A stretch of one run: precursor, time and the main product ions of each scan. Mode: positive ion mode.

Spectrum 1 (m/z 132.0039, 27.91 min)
45.978 104
46.986 167
55.934 143
60.986 999
61.981 99
62.929 110
62.982 165
64.928 167
72.937 203
78.996 409
80.992 71
83.929 63
88.973 140
88.980 167
88.994 867
90.978 82
90.989 461
91.055 121
99.002 129
100.945 63
116.988 225
118.996 140

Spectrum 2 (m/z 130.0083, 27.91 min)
51.939 125
55.935 73
57.935 50
59.930 65
60.986 999
62.929 73
62.982 443
70.066 53
71.929 133
72.936 53
78.997 332
87.976 53
88.983 109
88.993 646
90.903 44
90.988 458
118.995 273
121.007 51

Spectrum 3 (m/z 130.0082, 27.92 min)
45.978 87
55.934 275
55.957 50
60.986 999
61.993 50
62.930 77
62.982 288
67.934 69
68.944 42
68.952 109
71.929 112
72.938 132
78.997 59
80.993 144
86.095 49
88.932 44
88.993 762
90.989 489
99.002 45
105.045 70
117.910 40
118.993 75

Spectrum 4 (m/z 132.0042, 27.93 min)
45.979 160
51.940 92
55.934 104
56.933 42
56.964 67
59.929 45
60.986 999
61.010 51
61.952 57
62.982 267
68.951 97
70.978 42
72.937 165
72.986 83
78.997 173
80.991 59
82.933 66
83.941 51
88.993 253
89.943 62
89.968 86
90.977 50
90.988 267
100.946 60
116.998 42
118.068 67
118.995 100

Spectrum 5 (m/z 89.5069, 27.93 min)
53.940 232
55.935 999
55.970 55
57.936 207
67.936 111
72.936 48
79.942 76
81.938 442

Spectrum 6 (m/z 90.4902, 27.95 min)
50.985 108
55.934 999
60.985 129
62.991 108
64.977 81
68.954 138
70.941 60
71.929 42
72.937 184
73.941 84
81.937 500

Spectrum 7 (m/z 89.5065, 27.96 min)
55.934 550
57.934 106
68.098 47
68.993 120
69.994 95
72.936 206
77.999 246
81.937 223
82.996 999

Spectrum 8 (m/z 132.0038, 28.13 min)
55.933 95
56.047 64
60.987 999
62.982 246
65.939 71
68.951 79
71.928 79
72.939 59
80.964 61
80.992 168
88.993 549
90.988 340
99.004 53
100.994 46
118.995 64

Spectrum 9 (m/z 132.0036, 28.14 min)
46.986 118
55.934 216
60.987 999
61.017 85
61.928 47
62.981 348
65.038 89
68.952 87
70.066 115
72.936 132
78.996 78
80.992 78
88.992 529
90.988 120
97.009 103
99.004 61
101.960 59
118.983 52
118.994 94

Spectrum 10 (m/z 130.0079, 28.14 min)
45.979 75
55.935 203
58.969 66
60.986 999
62.929 56
62.982 295
67.934 122
71.072 55
71.928 47
72.929 53
72.937 83
78.996 217
80.992 111
82.933 63
82.981 43
88.951 106
88.993 890
90.988 227
104.049 47
104.058 40
106.050 66
118.983 43
118.994 101

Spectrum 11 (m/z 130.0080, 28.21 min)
55.934 66
60.987 204
67.936 42
70.066 46
72.936 62
78.997 309
84.963 47
86.018 200
87.057 42
88.981 999
88.993 254
89.985 68
97.006 49
116.989 368
130.010 82

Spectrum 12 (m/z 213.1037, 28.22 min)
79.983 130
84.959 150
88.963 55
97.069 141
105.037 139
112.911 92
115.097 110
115.972 118
118.069 72
126.997 115
129.057 92
137.964 87
144.068 222
144.081 58
145.082 81
155.126 81
166.957 49
168.067 95
169.074 387
169.086 144
170.086 393
171.079 98
171.089 64
172.016 115
185.074 95
194.956 104
195.101 52
198.079 87
213.102 999

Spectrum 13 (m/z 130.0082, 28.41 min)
55.935 82
57.071 63
60.985 199
61.010 56
62.017 53
78.997 398
84.079 61
86.018 182
87.023 58
88.935 71
88.981 999
88.993 184
102.014 42
106.996 116
112.956 42
116.988 284
130.008 82

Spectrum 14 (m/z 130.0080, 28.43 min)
60.986 458
71.929 119
74.023 51
76.002 69
78.997 369
85.101 49
86.017 350
87.944 59
88.960 59
88.981 999
88.993 282
89.991 76
102.016 54
106.990 125
116.987 452
117.992 94

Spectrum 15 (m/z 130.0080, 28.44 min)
45.979 52
46.986 113
51.030 58
51.939 102
55.934 222
56.049 133
57.935 55
59.930 99
60.986 999
62.931 80
62.982 43
62.991 64
67.934 69
68.971 73
69.070 63
71.928 139
73.937 50
75.943 50
77.037 50
78.997 256
80.991 78
83.974 58
88.993 875
90.988 303
100.947 49
118.983 49
118.995 90
127.052 54

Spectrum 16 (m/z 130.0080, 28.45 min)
45.978 76
46.986 85
51.941 67
55.935 108
57.937 51
60.986 999
62.982 109
64.978 59
68.952 81
70.064 111
71.928 42
77.037 78
78.996 220
80.992 120
88.981 125
88.993 411
89.988 44
90.988 78
104.049 76
105.046 73
111.937 41
116.988 82
118.993 69

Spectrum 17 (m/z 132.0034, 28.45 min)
45.979 96
51.023 84
55.934 125
56.964 246
57.933 55
60.986 999
62.980 180
68.952 98
71.929 84
78.997 64
88.981 81
88.992 345
90.905 110
90.988 90
101.971 67
105.048 113
118.995 180

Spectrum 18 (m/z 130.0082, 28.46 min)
59.929 77
60.986 591
68.943 65
68.981 63
70.014 81
71.928 45
72.936 69
77.040 67
78.997 376
84.044 140
84.082 199
86.017 290
87.012 65
88.932 69
88.956 49
88.981 999
88.994 150
90.991 77
97.940 67
100.989 77
104.050 47
112.018 89
116.988 282
130.008 61

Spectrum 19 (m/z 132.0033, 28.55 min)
45.980 69
55.934 82
56.048 79
60.986 999
62.982 350
64.949 67
65.940 92
68.963 47
68.994 47
70.063 144
72.937 52
72.974 161
74.930 77
78.996 186
80.993 87
86.976 99
88.980 89
88.993 340
90.987 387
90.997 79
91.045 107
101.016 67
105.049 94
116.986 84
119.969 50

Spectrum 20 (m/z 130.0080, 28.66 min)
55.062 51
60.986 541
70.982 95
78.996 736
84.080 55
84.959 135
88.953 135
88.982 951
88.992 179
97.007 99
106.993 216
116.988 999
130.007 73

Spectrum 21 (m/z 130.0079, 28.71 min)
45.980 97
56.962 77
57.934 54
59.930 50
60.986 608
62.981 59
65.037 93
67.938 61
71.929 72
73.949 88
77.988 104
78.997 81
84.960 156
88.992 999
90.988 183
116.932 61

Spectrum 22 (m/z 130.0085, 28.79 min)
51.940 76
55.042 100
55.933 129
60.986 999
67.937 45
68.953 57
71.989 59
77.005 86
78.995 45
88.982 78
88.992 343
90.989 117
90.994 115
98.969 109
99.003 76
104.049 62
105.976 51
106.069 51
116.998 64
118.985 86
118.995 59

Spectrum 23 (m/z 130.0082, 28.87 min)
55.934 92
59.048 54
60.986 267
72.999 150
76.978 94
77.008 58
78.996 393
84.079 74
84.961 85
86.018 168
87.992 63
88.952 99
88.981 999
88.993 296
89.915 40
93.940 83
102.013 47
103.021 119
106.991 265
116.989 359
117.926 65
121.010 72
127.013 74

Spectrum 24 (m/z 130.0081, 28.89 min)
55.933 58
60.986 999
62.982 223
66.985 81
70.064 68
71.930 63
72.936 71
72.974 83
77.038 91
78.996 283
80.993 43
86.964 55
88.993 667
90.904 49
90.989 341
100.942 80
105.046 47
106.995 50
116.999 137
117.993 52
118.984 43
118.996 102

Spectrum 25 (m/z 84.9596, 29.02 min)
56.964 176
67.017 62
71.952 81
84.960 999

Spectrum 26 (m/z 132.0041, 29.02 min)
46.986 89
55.933 175
56.964 115
60.986 999
62.981 60
64.927 73
71.989 146
72.997 89
77.037 102
78.042 68
78.996 455
80.991 173
81.002 47
84.080 73
88.993 727
90.992 186
116.934 180
118.995 120

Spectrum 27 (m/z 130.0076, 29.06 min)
60.986 179
78.997 415
79.987 50
84.081 59
86.019 109
87.937 64
88.952 58
88.981 999
88.992 300
97.989 43
102.012 43
116.930 46
116.949 46
116.987 299
118.983 46
124.968 48
130.007 46

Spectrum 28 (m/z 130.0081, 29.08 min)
45.014 41
60.986 175
68.954 50
73.027 42
78.996 291
84.079 50
84.960 50
85.083 49
86.018 146
88.111 85
88.954 43
88.982 999
88.993 231
89.990 47
102.012 49
111.006 45
116.988 333

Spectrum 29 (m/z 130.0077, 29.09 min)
60.986 445
67.975 63
68.997 81
71.048 63
71.951 46
78.997 239
84.080 77
84.958 48
85.008 76
86.019 155
86.976 79
87.021 56
88.982 999
88.992 391
89.985 54
102.017 76
104.031 49
106.993 137
116.988 613

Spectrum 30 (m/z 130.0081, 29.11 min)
45.979 67
55.935 62
58.959 42
60.986 999
62.945 46
62.983 199
63.967 62
68.009 96
68.017 70
68.025 62
70.996 64
77.005 50
78.997 101
80.991 51
84.989 62
88.951 61
88.982 80
88.993 460
90.988 266
97.011 69
102.953 61
106.991 50
117.000 61
118.995 96
124.996 45

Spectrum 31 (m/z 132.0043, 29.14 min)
45.979 82
46.987 148
51.994 129
56.964 240
60.986 999
61.012 88
61.040 117
62.948 47
63.942 50
71.929 91
78.997 388
79.987 107
82.053 117
87.924 117
88.993 507
90.988 312
116.999 54
118.924 167
120.918 54

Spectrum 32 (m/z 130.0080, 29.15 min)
56.935 69
56.963 87
58.969 79
60.986 462
67.974 106
72.939 85
76.979 108
78.999 151
85.986 98
88.992 999
90.991 103
98.990 95
117.001 74
118.994 137

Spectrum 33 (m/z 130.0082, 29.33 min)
55.935 52
58.970 59
60.986 168
68.951 49
72.972 141
72.980 80
77.974 80
78.997 489
81.978 82
84.960 46
85.952 67
86.017 191
86.975 59
88.981 999
88.993 165
102.969 72
106.991 70
116.931 69
116.987 325
116.996 100
117.985 67
118.930 51

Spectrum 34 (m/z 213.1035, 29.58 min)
56.965 109
59.968 130
80.944 116
84.959 428
86.059 53
98.024 102
105.956 133
115.969 119
117.056 77
120.953 210
126.077 158
129.058 119
129.989 112
130.068 74
139.075 91
142.064 98
150.962 154
153.053 116
155.059 133
168.067 102
169.076 599
170.084 841
170.907 133
171.084 109
178.134 116
178.913 74
186.103 126
198.077 193
199.081 81
213.104 999

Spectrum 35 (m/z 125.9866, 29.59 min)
62.018 77
71.949 98
82.072 79
84.959 999
88.990 53
93.014 120
110.092 108

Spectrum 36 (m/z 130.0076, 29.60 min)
60.987 182
70.978 72
72.049 78
72.973 108
72.999 65
78.998 157
84.085 108
84.959 58
86.017 76
88.953 58
88.982 999
88.992 284
105.948 55
106.991 51
116.989 178
130.005 69

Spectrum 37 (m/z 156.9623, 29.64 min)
60.985 222
61.974 73
63.001 87
63.997 88
72.986 726
79.021 285
84.960 42
86.021 47
88.953 84
88.982 108
88.992 257
100.994 48
106.992 365
107.961 59
116.977 999
125.000 51
138.952 120

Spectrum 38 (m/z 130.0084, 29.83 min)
55.932 108
60.986 416
71.048 128
72.046 132
72.972 319
78.999 118
81.018 121
82.975 184
84.014 121
85.085 153
86.017 225
88.954 128
88.981 999
88.993 146
91.974 135
96.961 108
106.992 291
112.102 153
113.042 114
116.932 73
116.988 395

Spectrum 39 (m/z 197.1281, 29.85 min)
58.074 54
70.942 123
78.984 133
91.052 97
96.995 123
110.008 162
120.954 180
120.998 148
138.951 703
138.964 256
139.010 58
140.951 79
141.137 126
148.947 83
156.962 999
157.000 123
158.002 133
166.956 249
174.972 314
197.127 144

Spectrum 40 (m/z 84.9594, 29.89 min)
56.966 83
57.936 83
67.015 216
84.960 999

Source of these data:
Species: Pseudomonas aeruginosa
Acquired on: timsTOF Pro
Study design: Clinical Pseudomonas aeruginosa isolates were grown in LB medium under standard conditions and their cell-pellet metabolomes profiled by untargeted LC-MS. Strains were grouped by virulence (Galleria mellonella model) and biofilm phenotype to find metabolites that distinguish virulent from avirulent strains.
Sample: strain: isolate CH4528; medium: LB medium; extract: methanol; time: grown to OD600 about 2; material: bacterial cell pellet; method: reversed-phase C18 LC-MS, ESI positive, timsTOF Pro
Study: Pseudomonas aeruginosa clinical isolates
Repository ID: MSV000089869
